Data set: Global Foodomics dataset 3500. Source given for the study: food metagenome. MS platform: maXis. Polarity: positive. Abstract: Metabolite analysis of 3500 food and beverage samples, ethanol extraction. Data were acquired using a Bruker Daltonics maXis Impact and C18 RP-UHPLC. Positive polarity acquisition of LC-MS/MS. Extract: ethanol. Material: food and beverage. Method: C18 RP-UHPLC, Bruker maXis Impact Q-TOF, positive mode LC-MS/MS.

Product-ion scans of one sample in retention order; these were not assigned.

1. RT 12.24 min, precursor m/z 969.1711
STRONG (>25%): 969.1719
WEAK (<25%): 283.2623, 284.2683, 383.3128

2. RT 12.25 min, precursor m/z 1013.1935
STRONG (>25%): 1013.1970
WEAK (<25%): 283.2622

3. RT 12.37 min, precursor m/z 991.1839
STRONG (>25%): 991.1868
WEAK (<25%): 283.2623, 988.7123

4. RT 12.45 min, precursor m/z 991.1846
STRONG (>25%): 991.1878
WEAK (<25%): 283.2627, 284.2673, 989.1662

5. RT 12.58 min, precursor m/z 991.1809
STRONG (>25%): 991.1889
WEAK (<25%): 283.2625, 988.6577

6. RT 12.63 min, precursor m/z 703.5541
STRONG (>25%): 703.5504
WEAK (<25%): 183.1703, 265.1788, 266.1785, 293.2106, 411.3510, 439.3794, 461.3653, 481.3930, 503.3775, 504.3724, 531.4016

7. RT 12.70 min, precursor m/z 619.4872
STRONG (>25%): 455.9834, 477.9917, 540.0040, 558.0074, 619.4946
WEAK (<25%): 413.9780

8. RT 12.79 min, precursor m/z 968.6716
STRONG (>25%): 968.6694
WEAK (<25%): 283.2607, 902.6431

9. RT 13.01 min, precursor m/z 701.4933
STRONG (>25%): 633.5055, 634.5107
WEAK (<25%): 383.3203, 411.3452, 412.3530, 433.3289, 434.3343, 461.3587, 467.4036, 635.5132, 636.5146

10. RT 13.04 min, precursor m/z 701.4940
STRONG (>25%): 633.5072, 634.5110
WEAK (<25%): 383.3174, 411.3468, 433.3294, 439.3810, 635.5147

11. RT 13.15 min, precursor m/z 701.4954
STRONG (>25%): 633.5069, 634.5109
WEAK (<25%): 184.0719, 226.9504, 383.3155, 411.3452, 433.3298, 439.3779, 461.3606, 467.4106, 635.5126
